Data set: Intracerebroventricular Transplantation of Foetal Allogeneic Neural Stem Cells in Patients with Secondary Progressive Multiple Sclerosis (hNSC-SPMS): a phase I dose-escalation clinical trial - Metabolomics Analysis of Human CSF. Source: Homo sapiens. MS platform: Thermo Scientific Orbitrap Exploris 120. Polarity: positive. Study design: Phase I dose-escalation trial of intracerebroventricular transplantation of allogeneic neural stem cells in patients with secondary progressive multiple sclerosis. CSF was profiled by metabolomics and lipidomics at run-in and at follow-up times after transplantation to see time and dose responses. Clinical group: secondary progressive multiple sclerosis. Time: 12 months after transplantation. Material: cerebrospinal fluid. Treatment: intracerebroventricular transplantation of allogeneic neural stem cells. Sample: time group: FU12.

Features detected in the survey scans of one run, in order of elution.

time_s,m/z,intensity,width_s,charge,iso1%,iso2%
156,359.0286,2.6e5,2,-,-,-
156,207.0330,2.0e5,2,-,-,-
156,225.0430,1.9e5,2,-,-,-
156,147.0644,1.7e5,1,-,-,-
156,242.0740,1.6e5,2,-,-,-
156,147.0664,1.6e5,2,-,-,-
156,283.0483,1.3e5,2,-,-,-
156,519.1389,1.2e5,2,-,-,-
156,469.0835,1.2e5,1,-,-,-
156,879.1688,1.1e5,2,-,-,-
156,323.0771,1.1e5,3,-,-,-
156,169.0346,7.3e4,2,-,-,-
156,566.8891,4.3e5,10,-,-,-
156,284.3312,3.0e5,8,-,-,-
156,301.0587,2.3e5,2,-,-,-
156,375.0951,2.0e5,2,-,-,-
156,437.1937,1.8e5,1,-,-,-
156,79.0291,1.0e5,3,-,-,-
156,852.2307,5.0e5,1,1,50,52
156,426.2182,4.3e5,24,-,-,-
156,298.3469,4.2e5,8,1,28,-
156,917.1530,3.9e5,2,1,88,82
156,810.5935,2.1e5,2,-,-,-
156,877.5738,1.6e5,2,-,-,-
156,101.0711,1.4e5,2,-,-,-
156,931.2049,6.1e5,2,1,85,74
156,303.2530,5.2e5,1,-,-,-
156,285.2425,3.4e5,1,-,-,-
156,632.1537,2.6e5,1,-,-,-
156,140.0683,2.5e5,2,-,-,-
156,425.3239,1.4e5,1,-,-,-
156,556.8600,7.9e4,7,-,-,-
157,702.2140,7.2e5,5,-,-,-
157,561.1109,4.2e5,2,1,40,23
157,283.2244,1.4e5,1,-,-,-
157,443.8074,1.1e5,1,-,-,-
157,927.2503,8.0e4,3,-,-,-
157,431.0679,6.5e4,2,-,-,-
157,110.5214,4.2e4,2,-,-,-
157,270.2791,5.6e5,1,-,-,-
157,412.0930,1.7e5,8,-,-,-
157,556.1555,1.1e5,2,-,-,-
157,711.1652,1.1e5,5,-,-,-
157,693.4766,1.1e5,2,-,-,-
157,795.5751,8.3e4,2,-,-,-
157,105.9536,2.9e5,2,-,-,-
157,540.1242,1.8e5,1,-,-,-
157,523.0977,8.6e4,1,-,-,-
157,688.5211,7.2e4,2,-,-,-
157,727.1432,4.2e4,4,-,-,-
157,545.0796,5.2e5,1,1,37,22
157,703.2145,4.0e5,5,1,64,36
157,679.4185,2.0e5,1,1,45,-
157,340.3574,1.8e5,4,1,22,-
157,424.2721,1.6e5,1,-,-,-
157,542.1215,5.7e4,2,-,-,-
157,538.1816,4.7e4,2,1,50,-
157,723.1435,4.6e4,4,-,-,-
158,711.1281,6.0e5,1,1,51,41
158,613.1479,5.2e5,1,1,51,30
158,783.1672,3.1e5,2,1,59,56
158,600.4685,2.3e5,2,1,36,-
158,651.1040,2.3e5,1,-,-,-
158,657.1118,1.9e5,1,1,46,-
158,706.1726,1.7e5,1,-,-,-
158,649.4506,1.7e5,2,1,52,-
158,644.4948,1.6e5,2,-,-,-
158,521.1183,1.1e5,2,1,50,-
158,357.0670,9.1e4,2,-,-,-
158,778.2123,8.5e4,2,1,66,43
158,629.0987,5.2e4,3,-,-,-
158,557.1559,5.2e4,1,-,-,-
158,645.0936,4.8e4,1,-,-,-
158,373.0806,2.7e5,1,-,-,-
158,572.1507,8.2e4,1,1,55,-
158,112.0181,7.2e4,7,-,-,-
158,375.0772,5.1e4,1,-,-,-
158,145.9792,2.1e5,11,-,-,-
158,913.1984,1.4e5,4,-,-,-
158,835.1237,1.2e5,5,-,-,-
158,147.9774,1.1e5,5,-,-,-
158,88.1122,8.8e4,12,-,-,-
158,100.1123,7.5e4,12,-,-,-
158,649.1248,6.7e4,2,1,63,-
158,561.3976,6.7e5,2,1,33,7
158,556.4422,3.8e5,2,1,37,-
158,605.4240,3.8e5,2,1,34,7
158,554.1763,1.5e5,5,1,50,43
158,632.1538,1.4e5,1,-,-,-
158,89.5068,1.2e5,12,-,-,-
158,424.3116,7.0e4,3,-,-,-
158,593.1580,6.5e4,2,-,-,-
158,837.1220,6.2e4,4,-,-,-
158,577.1057,6.0e4,2,-,-,-
158,706.2100,5.0e4,5,-,-,-
158,562.1296,4.8e4,4,-,-,-
159,727.2752,4.3e5,1,1,38,-
159,700.3144,3.5e5,1,1,46,-
159,637.1095,3.0e5,1,-,-,-
159,713.1072,2.5e5,1,1,58,-
159,682.3636,1.5e5,1,1,40,-
159,795.2625,1.4e5,1,1,23,-
159,639.1067,1.3e5,1,-,-,-
159,863.2504,9.2e4,1,-,-,-
159,710.3948,9.2e4,1,-,-,-
159,776.2328,5.4e4,4,-,-,-
159,747.1523,4.8e4,4,-,-,-
159,680.3482,4.7e4,1,-,-,-
159,764.1795,5.4e4,4,-,-,-
159,103.9555,6.3e5,4,-,-,-
159,767.1362,8.4e4,4,1,66,-
159,762.1807,8.0e4,5,-,-,-
159,745.1544,7.9e4,5,-,-,-
160,512.4160,5.8e5,2,1,26,-
160,614.1482,2.2e5,1,1,60,25
160,836.1240,7.7e4,5,-,-,-
160,783.1876,5.1e4,11,-,-,-
160,431.3926,5.0e4,5,-,-,-
160,496.3294,4.6e4,2,-,-,-
160,113.0711,5.6e5,1,-,-,-
160,124.0871,4.0e5,1,-,-,-
160,651.1040,3.8e5,1,1,48,33
160,657.1121,2.6e5,2,1,47,30
160,658.2059,1.6e5,1,1,64,39
160,101.0712,7.2e4,2,-,-,-
160,127.0867,5.3e4,8,-,-,-
160,166.0975,5.1e4,5,-,-,-
160,468.3897,5.9e5,2,1,24,-
160,424.3634,3.1e5,2,1,28,-
160,912.1978,1.7e5,5,-,-,-
160,649.4506,1.1e5,1,-,-,-
160,914.1965,1.1e5,5,1,52,27
160,763.1810,7.4e4,5,-,-,-
160,676.8646,5.9e4,8,-,-,-
160,420.8851,1.2e5,11,-,-,-
160,600.4688,1.2e5,1,-,-,-
161,713.1072,4.8e5,2,1,51,41
161,548.3010,2.5e5,1,1,39,-
161,380.3371,2.1e5,2,1,29,-
161,605.4241,2.0e5,1,-,-,-
161,531.2744,1.9e5,2,1,41,-
161,708.1515,1.9e5,1,1,29,32
161,430.3892,1.6e5,5,-,-,-
161,391.1763,7.2e4,1,-,-,-
161,569.2307,6.2e4,1,-,-,-
161,576.3324,6.2e4,1,-,-,-
161,906.8262,4.7e4,7,-,-,-
161,553.2565,7.6e5,1,1,33,-
161,545.0797,6.4e5,1,1,39,31
161,113.0711,5.5e5,1,-,-,-
161,124.0871,5.0e5,1,-,-,-
161,83.0605,4.4e5,1,-,-,-
161,427.3032,4.0e5,1,1,26,-
161,87.0918,2.1e5,1,-,-,-
161,540.1243,1.3e5,1,1,32,-
161,355.1526,1.2e5,1,-,-,-
161,809.0847,8.6e4,4,1,33,-
161,337.0751,5.0e4,6,-,-,-
161,763.0841,5.5e5,1,1,55,49
161,561.3977,2.7e5,1,-,-,-
161,690.1413,1.6e5,1,1,52,-
161,655.1042,1.2e5,1,1,56,-
161,717.0789,7.9e4,1,-,-,-
161,171.9430,2.4e5,1,-,-,-
161,561.1111,1.8e5,2,1,43,-
161,621.0776,1.5e5,8,1,55,36
161,691.3140,1.5e5,1,-,-,-
161,838.8387,9.9e4,9,-,-,-
161,171.1492,9.2e4,12,-,-,-
161,141.9587,6.4e4,3,-,-,-
161,283.0479,4.9e4,3,-,-,-
161,556.1556,4.7e4,1,-,-,-
161,493.2023,4.6e4,2,-,-,-
161,132.9873,4.3e4,2,-,-,-
162,336.1299,7.8e5,2,-,-,-
162,341.2663,6.2e5,2,1,19,-
162,313.1138,5.9e5,2,-,-,-
162,135.0030,5.0e5,1,-,-,-
162,427.2457,4.1e5,1,1,27,-
162,281.0511,3.1e5,2,-,-,-
162,322.0778,2.6e5,2,-,-,-
162,773.0741,1.8e5,1,1,71,45
162,300.0608,1.6e5,2,-,-,-
162,316.0919,1.5e5,2,-,-,-
162,314.1128,1.1e5,2,-,-,-
162,337.1288,1.1e5,2,-,-,-
162,397.2925,1.1e5,2,-,-,-
162,338.1266,9.1e4,2,-,-,-
162,335.0959,7.6e4,1,-,-,-
162,392.3137,7.4e4,2,-,-,-
162,264.0902,7.3e4,2,-,-,-
162,338.1092,6.6e4,2,-,-,-
162,925.1731,5.5e4,4,-,-,-
162,80.9479,5.1e4,2,-,-,-
162,813.6849,4.8e4,5,1,52,-
162,768.1182,4.8e4,1,-,-,-
162,692.8355,4.4e4,11,-,-,-
162,120.9874,4.4e4,1,-,-,-
162,323.0768,4.4e4,3,-,-,-
162,103.9555,3.6e5,2,-,-,-
162,499.1284,1.2e5,1,-,-,-
162,784.5737,7.8e4,5,-,-,-
162,282.0505,6.1e4,2,-,-,-
162,811.6693,5.8e4,10,-,-,-
162,325.1421,5.5e4,1,-,-,-
162,355.0700,3.9e5,2,-,-,-
162,360.3626,1.6e5,6,1,32,-
162,770.8513,1.3e5,12,-,-,-
162,356.0691,1.1e5,1,-,-,-
162,795.5753,9.8e4,4,-,-,-
162,373.0806,5.9e4,2,-,-,-
162,783.0691,5.4e4,4,-,-,-
162,796.6223,4.4e4,7,-,-,-
163,570.1712,4.3e5,1,1,50,28
163,468.3898,1.8e5,1,-,-,-
163,521.1185,1.5e5,1,-,-,-
163,635.1485,1.1e5,7,-,-,-
163,523.0979,7.3e4,2,-,-,-
163,116.1435,5.0e4,14,-,-,-
163,505.0871,2.1e5,2,1,31,32
163,403.1275,2.6e5,1,-,-,-
163,424.3634,1.7e5,1,1,26,-
163,355.2821,1.3e5,4,1,29,-
163,420.1541,1.2e5,1,-,-,-
163,862.1814,8.9e4,5,-,-,-
163,597.2020,5.7e4,2,-,-,-
163,763.0841,5.5e5,1,1,59,39
163,655.1043,2.1e5,1,1,61,-
163,840.1580,1.6e5,3,1,79,73
163,690.1414,1.4e5,1,1,69,-
163,695.0967,9.3e4,5,-,-,-
163,399.1789,6.6e4,2,-,-,-
163,785.0658,6.3e4,1,-,-,-
163,122.0966,5.0e4,11,-,-,-
164,845.1136,2.9e5,3,1,68,57
164,817.1935,2.7e5,3,1,59,61
164,87.0918,2.6e5,1,-,-,-
164,174.1277,1.6e5,12,-,-,-
164,380.3372,1.6e5,2,1,31,-
164,696.0970,7.1e4,2,1,55,-
164,813.6206,6.7e4,11,-,-,-
164,363.3106,5.1e4,2,-,-,-
164,124.0871,5.0e5,1,-,-,-
164,83.0605,4.6e5,1,-,-,-
164,110.0202,3.4e5,4,-,-,-
164,101.0712,1.2e5,1,-,-,-
164,217.1047,8.0e4,14,-,-,-
164,108.0684,5.4e4,6,-,-,-
164,880.2602,7.0e4,4,1,76,52
164,849.1107,5.1e4,4,-,-,-
164,103.9555,5.2e5,2,-,-,-
164,336.3109,1.6e5,1,-,-,-
164,319.2843,8.5e4,2,-,-,-
164,863.1813,6.5e4,2,-,-,-
164,422.3478,6.1e4,1,-,-,-
164,495.2906,5.8e4,1,-,-,-
165,304.3000,7.1e4,6,-,-,-
165,387.3104,6.8e4,1,-,-,-
165,299.2581,4.8e4,3,-,-,-
165,443.2053,4.3e4,2,-,-,-
165,507.0947,7.6e4,2,-,-,-
165,376.3188,6.6e4,1,-,-,-
165,336.3263,5.1e4,1,-,-,-
165,81.0529,4.8e4,4,-,-,-
166,118.1228,4.8e4,10,-,-,-
166,109.5218,4.7e4,5,-,-,-
166,785.1469,2.3e5,2,1,63,42
166,663.4661,1.5e5,3,1,38,-
166,658.5106,1.3e5,2,1,30,-
166,781.1886,1.1e5,11,1,78,-
166,780.1912,8.8e4,1,-,-,-
166,840.1810,7.3e4,4,-,-,-
166,141.1023,7.0e4,11,-,-,-
166,630.1930,5.9e4,5,-,-,-
166,707.4923,5.8e4,3,-,-,-
166,799.1627,4.8e4,3,-,-,-
166,297.2400,5.2e5,1,1,15,-
166,702.2141,4.7e5,5,-,-,-
166,247.1666,3.8e5,12,-,-,-
166,871.1810,3.5e5,5,1,83,67
166,876.2674,3.1e5,2,1,73,-
166,105.9537,2.9e5,7,-,-,-
166,878.2862,2.6e5,3,1,82,-
166,718.2274,1.6e5,3,-,-,-
166,158.0964,1.1e5,12,-,-,-
166,881.2848,8.5e4,3,1,47,-
166,308.0257,8.4e4,3,-,-,-
166,841.1826,7.4e4,3,-,-,-
166,864.2673,4.9e4,4,-,-,-
166,689.0651,4.5e4,1,-,-,-
166,836.1996,4.3e4,3,-,-,-
166,86.0966,4.3e4,9,-,-,-
166,403.2327,6.5e5,16,1,27,-
166,147.9841,4.6e5,2,-,-,-
166,102.1279,3.1e5,13,-,-,-
166,329.1596,1.0e5,10,-,-,-
166,75.0998,7.4e4,7,-,-,-
166,616.1225,5.7e4,2,-,-,-
166,727.1231,5.3e4,2,-,-,-
166,595.1555,5.1e4,6,-,-,-
167,124.0871,7.0e5,1,-,-,-
167,427.2455,1.4e5,2,-,-,-
167,614.4842,1.3e5,2,-,-,-
167,80.0495,6.2e5,1,-,-,-
167,716.2297,2.9e5,3,1,71,-
167,703.2146,2.7e5,5,1,63,31
167,620.4431,1.2e5,3,-,-,-
167,447.1847,1.1e5,1,-,-,-
167,719.2275,7.4e4,3,-,-,-
167,113.0711,7.4e5,2,-,-,-
167,83.0605,6.0e5,2,-,-,-
167,721.1853,5.0e5,2,1,47,37
167,87.0918,2.2e5,2,-,-,-
167,570.4581,2.2e5,1,1,32,-
167,565.0822,1.8e5,1,1,38,-
167,593.1580,1.7e5,5,1,47,-
167,923.1944,1.3e5,4,1,85,52
167,583.0931,1.1e5,1,-,-,-
167,101.0712,1.1e5,2,-,-,-
167,788.6126,9.1e4,6,-,-,-
167,667.1767,8.4e4,3,-,-,-
167,82.0526,6.7e4,1,-,-,-
167,668.1777,6.0e4,5,-,-,-
167,561.1113,5.6e4,1,-,-,-
167,669.1759,5.2e4,2,-,-,-
167,305.1572,4.2e4,11,-,-,-
167,471.3296,4.2e4,1,-,-,-
167,575.4133,5.9e5,3,-,-,-
167,540.1243,4.4e5,1,1,33,23
167,469.3137,3.3e5,1,1,27,-
167,523.0976,3.3e5,1,1,34,22
167,629.0984,1.9e5,1,1,48,-
167,812.6176,1.3e5,16,-,-,-
167,613.0669,1.0e5,2,1,42,-
168,697.0757,7.4e4,1,1,67,-
168,427.2206,7.4e4,4,-,-,-
168,619.4397,3.0e5,3,-,-,-
168,343.1315,1.2e5,1,-,-,-
168,374.3031,1.0e5,3,-,-,-
168,918.5423,9.7e4,1,1,57,-
168,338.9652,5.7e4,2,-,-,-
168,493.2024,4.5e4,3,-,-,-
168,807.6353,4.3e4,4,-,-,-
168,486.1467,7.8e5,2,1,34,23
168,498.9014,7.1e5,5,1,8,4
168,401.0755,6.7e5,2,1,18,13
168,135.0029,6.5e5,2,-,-,-
168,429.0888,5.2e5,2,1,35,21
168,415.0368,5.2e5,2,1,29,22
168,216.9227,4.7e5,3,-,-,-
168,391.0912,4.5e5,2,1,28,21
168,270.9777,4.4e5,1,-,-,-
168,473.1152,4.2e5,2,1,36,17
168,876.5705,3.3e5,2,1,45,22
168,850.5550,3.1e5,2,1,53,-
168,467.1242,2.7e5,2,1,22,-
168,447.1000,2.5e5,2,1,37,28
168,73.0465,2.4e5,1,-,-,-
168,834.5992,2.2e5,2,-,-,-
168,171.9430,2.1e5,1,-,-,-
168,553.1006,1.6e5,2,1,31,23
168,359.0286,1.5e5,2,1,23,-
168,218.9197,1.3e5,2,-,-,-
168,352.8976,1.3e5,4,-,-,-
168,448.1166,1.2e5,2,-,-,-
168,535.1708,1.1e5,1,-,-,-
168,474.9399,1.1e5,1,-,-,-
168,382.0445,1.1e5,2,-,-,-
168,173.9412,8.9e4,1,-,-,-
168,383.2042,8.8e4,13,-,-,-
168,406.9525,8.6e4,1,-,-,-
168,132.9873,8.6e4,1,-,-,-
168,242.9254,8.2e4,1,-,-,-
168,818.6043,7.8e4,2,1,46,-
168,766.5722,7.6e4,1,-,-,-
168,944.5582,7.5e4,2,1,57,-
168,256.9622,6.1e4,2,-,-,-
168,284.9102,6.1e4,2,-,-,-
168,136.0482,6.0e4,2,-,-,-
168,326.9668,5.6e4,1,-,-,-
168,792.5881,5.4e4,3,-,-,-
168,542.9280,5.3e4,2,-,-,-
168,756.5518,5.3e4,1,-,-,-
168,147.0641,5.2e4,1,-,-,-
168,120.9874,4.9e4,2,-,-,-
168,175.0341,4.7e4,2,-,-,-
168,902.5863,4.6e4,2,-,-,-
168,107.9670,4.5e4,1,-,-,-
168,567.8924,4.4e4,13,-,-,-
168,300.0552,4.4e4,1,-,-,-
168,114.0735,7.0e5,2,-,-,-
168,576.4166,2.0e5,3,1,26,-
168,80.9479,1.2e5,2,-,-,-
168,881.1857,1.2e5,4,-,-,-
168,414.1071,6.0e4,1,-,-,-
168,503.1622,5.9e4,1,-,-,-
168,407.1449,5.7e4,1,-,-,-
168,768.5885,5.3e4,3,1,66,-
168,115.0731,4.3e4,2,-,-,-
169,338.3419,6.9e5,3,1,23,-
